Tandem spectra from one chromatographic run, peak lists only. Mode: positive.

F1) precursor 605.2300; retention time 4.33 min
Mass,Int.
587.220,999
588.220,251
239.121,190
605.230,148
350.091,131
96.068,113
437.106,87
586.212,74
391.100,53
533.209,49

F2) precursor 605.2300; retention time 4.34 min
Mass,Int.
587.221,999
588.219,233
605.231,232
239.121,197
96.069,95
350.091,83
437.106,76
586.208,69
577.239,51
534.197,49

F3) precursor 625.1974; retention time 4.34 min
Mass,Int.
554.161,999
625.199,759
542.161,650
471.124,602
239.095,341
225.042,223
510.172,210
530.136,168
299.061,133
555.166,129

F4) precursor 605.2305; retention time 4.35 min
Mass,Int.
587.221,999
588.221,250
605.233,231
239.120,196
350.092,113
96.069,74
586.208,57
437.104,57
307.085,53
97.076,45

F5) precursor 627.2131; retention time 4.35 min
Mass,Int.
556.176,999
627.214,940
544.175,562
473.140,360
557.179,195
512.185,155
532.144,114
276.115,92
545.171,91
474.141,73

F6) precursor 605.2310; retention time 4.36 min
Mass,Int.
587.220,999
239.121,220
588.218,215
605.232,165
96.069,130
350.091,73
437.105,66
534.193,61
586.209,57
559.226,52

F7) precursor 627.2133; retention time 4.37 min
Mass,Int.
556.175,999
627.214,940
544.175,560
473.140,384
512.185,248
225.043,104
555.165,104
276.112,97
239.095,79
557.180,78

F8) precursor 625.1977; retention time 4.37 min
Mass,Int.
625.198,999
554.161,467
542.161,249
239.094,122
471.122,116
530.136,85
225.044,81
510.171,64
555.163,63
167.056,59

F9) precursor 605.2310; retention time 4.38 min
Mass,Int.
587.221,999
239.121,309
588.221,250
605.230,230
96.069,105
350.091,100
437.107,83
559.225,69
586.212,66
307.085,64

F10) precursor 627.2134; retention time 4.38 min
Mass,Int.
627.212,999
556.176,900
544.178,573
473.139,452
512.187,197
545.178,155
557.180,154
239.096,98
555.165,70
235.869,66

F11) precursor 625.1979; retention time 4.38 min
Mass,Int.
625.198,999
554.161,468
542.160,251
239.095,193
225.042,125
471.121,110
555.159,95
530.140,74
299.060,73
167.055,68

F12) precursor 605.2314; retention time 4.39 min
Mass,Int.
587.220,999
605.227,230
588.221,222
239.121,205
96.069,115
350.092,106
586.211,74
307.086,58
437.107,56
534.192,55

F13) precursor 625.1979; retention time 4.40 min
Mass,Int.
625.198,999
554.161,415
542.160,309
239.094,192
388.223,155
225.043,146
471.122,130
182.165,124
285.228,111
530.134,88

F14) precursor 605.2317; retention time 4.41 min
Mass,Int.
587.221,999
605.231,236
239.121,195
588.220,193
96.068,104
350.091,102
391.100,76
586.209,69
533.206,68
559.222,61

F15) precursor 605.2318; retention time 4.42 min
Mass,Int.
587.220,999
239.121,242
605.229,228
588.219,187
96.069,103
350.091,76
586.208,71
533.208,67
97.076,65
437.106,58

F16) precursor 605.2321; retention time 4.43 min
Mass,Int.
587.220,999
588.222,280
605.230,213
239.121,213
96.069,118
350.092,83
586.207,72
307.086,62
559.227,53
533.211,45

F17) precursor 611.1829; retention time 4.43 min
Mass,Int.
611.184,999
540.145,826
528.144,735
91.058,596
355.069,566
285.009,538
457.108,524
496.156,508
239.095,330
356.069,309

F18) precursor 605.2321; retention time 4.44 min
Mass,Int.
587.220,999
588.220,228
239.121,204
605.231,198
70.066,143
261.123,133
350.093,117
96.068,99
586.211,97
227.103,95

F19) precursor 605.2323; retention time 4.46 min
Mass,Int.
587.221,999
605.230,215
239.122,214
588.217,211
70.066,170
261.123,160
72.081,147
96.068,129
227.102,110
586.208,106

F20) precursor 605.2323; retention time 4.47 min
Mass,Int.
587.220,999
588.221,247
70.066,232
605.228,220
239.120,217
261.123,149
72.081,133
586.210,125
96.069,122
350.092,121

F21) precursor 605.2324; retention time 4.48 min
Mass,Int.
587.219,999
605.227,244
239.120,219
588.219,186
96.068,161
72.081,147
227.102,139
586.205,133
70.066,103
233.128,102

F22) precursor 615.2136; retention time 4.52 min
Mass,Int.
615.213,999
500.187,395
532.177,309
544.177,286
457.145,172
461.136,95
334.092,92
595.450,60
533.177,57
217.117,51

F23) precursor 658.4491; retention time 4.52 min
Mass,Int.
658.449,999
169.097,155
559.381,139
268.164,107
72.081,75
141.102,71
86.097,60
75.056,59
369.212,49
296.197,47

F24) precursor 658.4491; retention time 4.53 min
Mass,Int.
658.451,999
169.096,171
559.379,128
369.211,99
268.164,96
75.056,92
187.143,87
351.203,67
215.138,67
296.195,57

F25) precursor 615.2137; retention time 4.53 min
Mass,Int.
615.213,999
532.176,364
500.186,338
457.143,249
544.175,202
334.093,77
70.066,76
501.191,46
458.147,43
461.141,42

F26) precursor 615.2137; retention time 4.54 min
Mass,Int.
615.214,999
532.179,334
500.187,289
457.146,206
544.177,203
461.140,131
601.036,54
501.193,53
458.148,52
324.273,52

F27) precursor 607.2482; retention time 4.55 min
Mass,Int.
589.236,999
590.237,218
607.244,195
95.061,179
239.122,61
90.092,56
75.926,44
53.957,41

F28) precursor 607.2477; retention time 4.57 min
Mass,Int.
589.237,999
95.061,210
590.239,152
607.247,126
239.120,77
561.240,74
588.222,72
255.888,61
256.807,60
352.107,54

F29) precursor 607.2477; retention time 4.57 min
Mass,Int.
589.237,999
607.246,186
95.061,145
590.237,140
239.120,85
507.177,65
343.424,57
481.728,56
561.242,55
479.948,52

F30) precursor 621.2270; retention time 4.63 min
Mass,Int.
621.227,999
603.216,400
577.201,338
520.178,330
385.222,172
440.760,115
550.189,114
578.204,110
431.759,97
496.306,91

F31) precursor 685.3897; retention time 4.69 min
Mass,Int.
359.028,999
202.107,828
360.029,703
685.389,504
284.185,439
361.026,382
239.095,375
225.043,315
485.283,311
355.068,300

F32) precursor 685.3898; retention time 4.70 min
Mass,Int.
359.028,999
202.107,964
360.028,813
685.388,461
361.026,378
239.095,374
225.042,352
355.069,348
167.055,296
284.185,295

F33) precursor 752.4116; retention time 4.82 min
Mass,Int.
270.228,999
450.378,392
636.434,300
509.322,253
180.149,200
405.323,148
385.223,145
143.118,125
367.212,114
654.443,112

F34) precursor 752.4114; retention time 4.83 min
Mass,Int.
270.228,999
450.380,369
636.432,316
509.321,245
180.149,186
143.118,136
405.319,129
367.213,111
385.223,111
654.444,103

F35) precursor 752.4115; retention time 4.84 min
Mass,Int.
270.228,999
450.378,304
636.433,278
509.322,207
180.149,183
385.224,152
654.446,139
405.320,124
482.370,122
367.214,118

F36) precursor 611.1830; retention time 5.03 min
Mass,Int.
266.222,999
282.217,528
611.181,451
91.058,277
355.069,255
285.010,234
114.103,217
239.095,191
299.062,116
356.071,114

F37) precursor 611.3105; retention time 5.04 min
Mass,Int.
266.223,999
282.217,580
91.058,382
285.011,320
239.094,277
114.102,264
355.070,251
356.070,234
299.062,198
73.048,165

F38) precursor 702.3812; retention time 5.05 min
Mass,Int.
217.117,999
86.097,366
70.066,315
242.149,291
245.128,152
131.118,140
336.917,111
217.998,83
134.961,75
104.030,68

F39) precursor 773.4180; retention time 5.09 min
Mass,Int.
288.155,999
86.097,486
242.150,435
217.134,349
70.066,324
199.108,263
245.129,225
131.118,143
225.123,109
435.219,87

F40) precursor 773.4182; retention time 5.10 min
Mass,Int.
288.155,999
86.097,433
242.149,426
199.107,342
70.066,326
217.133,297
245.129,175
131.118,98
191.103,82
735.812,77

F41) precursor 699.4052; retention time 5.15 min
Mass,Int.
216.123,999
123.117,296
284.186,236
202.107,144
84.081,118
499.300,107
166.159,103
298.201,93
167.055,70
225.043,60

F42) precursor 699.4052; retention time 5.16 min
Mass,Int.
216.123,999
284.185,390
123.117,323
202.107,260
84.081,206
298.202,204
285.182,165
499.302,97
166.159,83
299.063,61

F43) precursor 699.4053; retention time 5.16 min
Mass,Int.
216.123,999
202.107,519
284.185,469
123.117,370
298.202,250
285.181,204
84.081,179
166.159,160
485.286,75
499.302,75

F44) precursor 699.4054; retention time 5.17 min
Mass,Int.
216.123,999
202.107,783
284.185,450
123.117,412
298.201,236
285.182,196
166.159,180
84.081,145
485.285,107
239.094,69

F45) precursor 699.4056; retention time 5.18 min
Mass,Int.
202.107,999
216.123,821
284.185,344
123.117,302
298.200,219
285.182,166
84.081,151
239.095,100
485.285,93
159.065,91

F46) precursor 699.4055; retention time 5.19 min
Mass,Int.
202.107,999
216.123,447
123.117,277
284.184,194
298.202,149
485.287,98
239.095,76
166.159,76
285.181,76
84.081,73

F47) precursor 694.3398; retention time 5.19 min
Mass,Int.
327.129,999
244.092,525
226.082,300
345.141,244
74.061,218
86.097,183
187.144,157
215.139,111
237.122,101
216.098,95

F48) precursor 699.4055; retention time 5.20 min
Mass,Int.
202.107,999
123.117,259
216.123,248
284.187,162
485.285,146
298.200,76
84.081,71
416.227,60
228.122,54
285.181,52

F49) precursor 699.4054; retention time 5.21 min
Mass,Int.
202.107,999
123.117,250
216.122,218
298.201,163
89.060,143
485.289,117
84.081,87
225.043,80
203.111,77
166.159,69

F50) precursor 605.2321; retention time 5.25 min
Mass,Int.
605.232,999
533.210,645
587.220,370
577.236,355
391.099,224
561.202,215
476.192,189
559.224,167
502.128,150
96.068,146

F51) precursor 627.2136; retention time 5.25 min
Mass,Int.
627.213,999
583.188,149
489.145,127
531.146,96
185.098,96
599.217,70
532.154,55
127.032,43
445.118,39
186.105,33

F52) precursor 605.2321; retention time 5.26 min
Mass,Int.
605.231,999
533.211,601
587.221,388
577.236,307
391.100,254
561.205,243
476.188,191
502.128,176
559.224,146
96.068,139

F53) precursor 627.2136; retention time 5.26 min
Mass,Int.
627.214,999
583.188,185
489.145,184
531.142,92
599.221,76
609.202,65
532.150,46
475.083,38
555.190,34
185.098,34

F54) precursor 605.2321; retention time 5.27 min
Mass,Int.
605.231,999
533.211,619
587.220,419
577.238,290
561.202,280
391.099,224
559.223,203
476.190,196
502.132,192
96.069,125

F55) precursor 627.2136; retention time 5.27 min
Mass,Int.
627.213,999
583.188,204
489.147,147
531.145,68
599.220,54
336.913,51
504.163,51
185.098,47
336.880,41
555.192,40

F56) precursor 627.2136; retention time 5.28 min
Mass,Int.
627.213,999
185.097,149
489.144,132
531.144,127
583.181,110
186.104,104
375.965,72
75.045,63

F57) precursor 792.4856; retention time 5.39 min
Mass,Int.
488.323,999
489.326,188
70.066,147
196.181,105
746.453,93
336.867,79
293.148,77
336.900,69
112.087,62
81.070,59

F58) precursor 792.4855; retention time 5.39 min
Mass,Int.
488.323,999
489.326,177
70.066,118
112.087,109
336.964,82
746.482,82
196.180,80
335.171,76
293.149,73
336.932,73

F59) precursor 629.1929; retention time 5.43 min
Mass,Int.
629.193,999
585.167,203
601.198,114
441.529,61
466.753,60
84.059,58
304.987,56
158.086,52
329.952,47

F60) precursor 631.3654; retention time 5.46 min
Mass,Int.
288.119,999
231.097,544
373.207,336
72.081,318
203.102,216
171.112,146
231.170,144
401.204,141
86.097,121
270.107,111

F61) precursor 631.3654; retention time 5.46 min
Mass,Int.
288.119,999
231.097,410
373.208,256
203.102,254
72.081,244
231.169,124
171.113,115
86.097,111
74.061,110
401.202,82

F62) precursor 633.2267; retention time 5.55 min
Mass,Int.
633.225,999
587.219,217
615.217,204
605.231,143
437.107,92
522.196,60
588.214,54
562.188,41
185.097,35
186.106,34

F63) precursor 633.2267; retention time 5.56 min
Mass,Int.
633.226,999
587.222,158
615.218,148
605.231,97
522.194,74
437.106,53
185.097,41
239.121,41
588.211,36
562.191,33

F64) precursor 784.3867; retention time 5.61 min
Mass,Int.
320.123,999
72.081,226
205.096,225
86.097,215
187.108,209
177.102,134
419.191,119
336.981,98
321.127,92
120.080,92

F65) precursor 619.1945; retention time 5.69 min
Mass,Int.
321.091,999
235.055,967
149.018,390
185.097,250
127.032,113
186.106,102
336.942,93
322.093,87
336.975,86
230.096,81

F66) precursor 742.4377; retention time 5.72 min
Mass,Int.
438.274,999
302.149,357
387.191,136
243.101,118
336.944,103
297.066,88
439.279,78
81.070,76
81.034,69
210.185,68

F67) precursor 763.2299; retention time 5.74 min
Mass,Int.
470.312,999
488.322,743
453.285,454
506.335,387
454.289,107
471.319,104
196.181,101
489.325,93
435.274,78
707.859,56

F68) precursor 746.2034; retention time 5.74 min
Mass,Int.
470.312,999
488.322,678
453.284,556
506.333,469
196.181,245
471.315,154
334.187,111
435.274,106
336.923,77
275.140,72

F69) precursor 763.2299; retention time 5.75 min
Mass,Int.
470.312,999
488.322,644
453.286,359
506.333,281
471.315,114
489.322,78
435.275,76
196.180,74
454.291,65
252.851,45

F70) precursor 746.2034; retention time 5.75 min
Mass,Int.
470.312,999
488.323,731
506.333,623
453.285,502
196.181,161
317.162,135
471.315,123
334.187,99
489.327,97
275.139,95

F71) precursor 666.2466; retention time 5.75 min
Mass,Int.
470.312,999
453.284,383
488.323,292
334.186,151
317.160,136
471.318,120
196.179,109
435.277,104
257.128,102
275.139,99

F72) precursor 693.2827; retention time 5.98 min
Mass,Int.
456.285,999
250.227,751
266.222,363
474.295,196
294.217,143
353.291,122
457.288,122
196.181,116
114.103,74
320.161,74

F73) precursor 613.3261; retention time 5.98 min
Mass,Int.
456.285,999
320.160,240
474.296,234
294.217,230
457.289,167
163.075,160
196.180,107
158.092,102
81.070,102
250.227,80

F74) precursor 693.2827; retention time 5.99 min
Mass,Int.
456.285,999
250.228,805
266.222,410
474.294,194
294.218,151
457.290,150
353.291,122
196.180,94
114.103,94
163.075,73

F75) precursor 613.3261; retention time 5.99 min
Mass,Int.
456.285,999
474.296,307
294.217,206
320.160,204
457.289,175
163.075,131
158.093,121
250.227,118
81.071,80
196.181,66

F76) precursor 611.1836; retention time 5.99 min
Mass,Int.
611.182,999
355.070,706
540.146,349
356.070,320
239.094,308
528.145,266
285.010,239
299.061,217
91.058,177
167.055,160

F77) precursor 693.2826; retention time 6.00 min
Mass,Int.
250.227,999
456.285,608
266.222,544
353.291,155
114.103,126
474.295,99
294.217,94
457.288,88
251.231,87
196.180,62

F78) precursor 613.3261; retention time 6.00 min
Mass,Int.
456.285,999
320.160,223
474.296,222
457.288,176
294.217,135
158.092,76
81.070,68
163.075,61
250.227,42
475.299,35

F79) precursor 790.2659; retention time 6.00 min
Mass,Int.
456.285,999
353.291,996
250.227,969
266.222,469
457.289,146
595.316,143
474.296,129
354.294,111
251.231,88
294.217,87

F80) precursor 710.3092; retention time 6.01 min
Mass,Int.
250.227,999
456.285,833
266.222,483
353.290,410
457.287,126
474.297,109
294.218,90
251.230,79
114.103,59
196.181,44

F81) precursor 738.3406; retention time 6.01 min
Mass,Int.
250.227,999
456.285,632
266.222,483
353.291,451
457.289,103
474.296,86
251.231,75
294.218,72
114.103,56
196.181,46

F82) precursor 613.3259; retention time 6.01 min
Mass,Int.
456.285,999
474.296,223
320.160,209
457.288,167
294.217,128
81.070,72
158.092,66
163.075,50
475.300,45
250.227,42

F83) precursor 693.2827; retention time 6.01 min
Mass,Int.
250.227,999
456.285,536
266.222,486
353.291,145
114.103,119
294.217,100
474.296,93
457.289,75
251.231,69
196.180,65

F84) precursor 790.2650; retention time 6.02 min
Mass,Int.
456.285,999
353.291,922
250.227,876
266.222,499
595.314,149
457.288,145
474.295,128
354.293,119
613.326,86
294.217,68

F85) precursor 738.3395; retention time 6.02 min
Mass,Int.
250.227,999
456.285,707
266.222,485
353.291,462
457.288,102
294.217,93
474.297,75
251.230,73
114.103,60
196.181,48

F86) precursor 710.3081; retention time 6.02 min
Mass,Int.
250.227,999
456.285,693
266.222,523
353.291,370
457.288,116
294.217,92
474.298,89
251.231,74
114.103,55
196.181,42

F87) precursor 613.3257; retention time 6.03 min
Mass,Int.
456.285,999
474.296,212
320.160,202
457.288,153
294.216,108
158.092,72
81.070,59
163.075,56
285.122,48
250.229,35

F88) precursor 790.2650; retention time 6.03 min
Mass,Int.
456.285,999
250.228,960
353.291,937
266.223,509
457.290,150
595.317,140
474.294,133
294.220,88
734.773,71
251.230,67

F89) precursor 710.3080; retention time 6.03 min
Mass,Int.
250.227,999
456.285,659
266.222,461
353.291,377
457.289,112
474.292,95
294.215,88
251.231,82
320.160,65
196.181,58

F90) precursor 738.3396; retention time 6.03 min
Mass,Int.
250.227,999
456.286,593
266.222,487
353.291,416
474.297,138
457.289,102
294.219,84
318.311,56
320.161,54
534.094,54

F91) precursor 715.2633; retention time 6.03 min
Mass,Int.
456.284,999
250.227,661
266.222,311
438.274,231
457.283,165
353.288,154
558.222,148
243.100,118
316.200,114
302.148,80

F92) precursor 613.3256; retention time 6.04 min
Mass,Int.
456.285,999
320.160,190
457.286,149
474.295,145
294.217,105
163.075,78
158.093,60
561.136,44
258.138,41
465.224,40

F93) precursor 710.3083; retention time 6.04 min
Mass,Int.
250.227,999
456.284,699
266.222,440
353.291,367
474.294,169
294.216,100
309.299,90
299.883,81
524.249,80
562.304,79

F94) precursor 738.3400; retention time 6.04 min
Mass,Int.
250.227,999
456.286,683
266.223,418
353.289,353
294.217,95
474.298,85
251.230,80
82.928,71
348.057,69
61.996,55

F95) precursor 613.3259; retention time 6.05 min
Mass,Int.
456.285,999
320.160,203
457.288,174
474.296,168
294.217,153
250.227,44
163.075,40
158.093,40
196.181,38
475.301,34

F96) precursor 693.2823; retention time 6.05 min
Mass,Int.
250.228,999
456.285,575
266.222,453
353.291,135
114.103,109
474.296,84
457.285,77
294.217,53
261.111,51
251.231,47

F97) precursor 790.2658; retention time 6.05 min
Mass,Int.
353.291,999
250.227,968
456.285,941
266.223,430
595.313,147
457.289,139
354.294,119
474.296,114
294.217,111
251.230,73

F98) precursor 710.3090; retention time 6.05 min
Mass,Int.
250.227,999
456.285,630
266.222,521
353.290,325
457.287,123
294.217,111
251.230,85
250.202,77
474.295,63
114.103,62

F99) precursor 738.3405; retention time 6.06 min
Mass,Int.
250.227,999
456.286,753
353.290,535
266.222,498
474.296,103
457.289,94
251.231,94
354.295,72
294.215,58
546.849,50

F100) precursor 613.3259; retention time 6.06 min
Mass,Int.
456.285,999
474.296,218
320.160,215
457.288,165
294.217,135
158.093,58
163.075,53
285.124,44
250.229,40
81.070,37

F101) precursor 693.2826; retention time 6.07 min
Mass,Int.
250.227,999
456.286,546
266.222,457
353.291,136
114.103,91
294.217,84
474.299,73
251.231,66
457.286,57
196.181,51

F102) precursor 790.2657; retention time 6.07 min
Mass,Int.
456.285,999
250.227,954
353.291,941
266.221,412
595.315,158
457.287,150
354.295,128
294.217,113
613.323,95
251.231,84

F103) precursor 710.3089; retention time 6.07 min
Mass,Int.
250.227,999
456.285,808
266.223,600
353.291,439
294.217,113
457.289,103
474.295,95
196.180,88
354.292,84
114.103,80

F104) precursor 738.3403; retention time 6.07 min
Mass,Int.
250.227,999
456.284,801
266.223,531
353.291,525
474.295,152
457.288,130
294.217,85
196.181,71
82.976,71
251.230,70

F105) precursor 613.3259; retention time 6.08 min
Mass,Int.
456.286,999
457.290,190
320.160,173
474.297,168
294.217,133
158.093,62
81.070,59
285.123,58
163.075,44
209.828,39

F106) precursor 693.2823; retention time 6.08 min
Mass,Int.
250.228,999
456.285,553
266.223,424
294.217,114
353.292,113
114.103,94
251.230,90
474.292,77
457.292,71
259.955,66

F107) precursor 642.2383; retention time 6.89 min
Mass,Int.
583.189,999
584.192,264
60.056,175
96.068,168
97.077,74
198.058,48
282.236,33
585.190,33
572.165,32
225.983,29

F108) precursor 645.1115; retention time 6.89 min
Mass,Int.
549.043,999
585.190,163
550.046,163
645.120,73
336.997,70
136.121,65
432.378,64
231.054,59

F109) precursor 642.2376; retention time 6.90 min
Mass,Int.
583.189,999
584.191,282
60.056,184
96.069,168
97.076,114
583.096,54
585.188,45
198.057,45
311.356,42
431.127,39

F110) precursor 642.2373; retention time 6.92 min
Mass,Int.
583.190,999
584.194,230
60.056,146
96.068,97
198.058,47
97.076,45
286.276,37
487.128,35
350.116,31
284.730,30

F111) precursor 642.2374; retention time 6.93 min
Mass,Int.
583.190,999
584.195,275
60.056,182
96.068,129
97.076,89
487.120,58
361.951,40
155.918,36
527.393,35
407.331,35

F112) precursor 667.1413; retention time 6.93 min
Mass,Int.
84.912,999
558.066,417
621.137,200
337.011,90
337.043,84
548.388,79
526.077,73
301.940,67
82.922,62
286.336,59

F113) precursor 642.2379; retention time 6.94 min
Mass,Int.
583.189,999
584.191,275
60.056,159
96.069,141
97.076,69
624.203,45
487.125,40
198.057,37
298.899,36
183.958,35

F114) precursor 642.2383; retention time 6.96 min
Mass,Int.
583.190,999
584.193,353
60.056,243
96.068,157
160.058,72
398.265,72
85.959,54

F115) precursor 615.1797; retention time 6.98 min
Mass,Int.
198.058,999
350.116,880
487.121,509
153.065,485
402.105,300
197.074,294
579.156,272
427.100,271
154.050,142
152.053,122

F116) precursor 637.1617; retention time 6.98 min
Mass,Int.
637.161,999
509.102,198
167.912,47
438.419,45
331.366,44
184.093,42
65.048,40
64.984,39

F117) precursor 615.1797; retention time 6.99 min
Mass,Int.
198.058,999
350.116,922
487.121,571
153.066,437
579.160,265
427.101,249
197.074,232
402.105,201
221.128,157
152.053,120

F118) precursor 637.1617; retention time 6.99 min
Mass,Int.
637.160,999
509.104,166
632.090,80
620.887,72
120.842,70
196.866,67
606.109,66
239.048,63
179.974,58
92.106,57

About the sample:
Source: Microcystis aeruginosa
Acquired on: Orbitrap Fusion
Run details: strain: PCC9806; method: Orbitrap Fusion
Data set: Microcystis cobalamin chemotyping
Tags: Microcystis, cobalamin
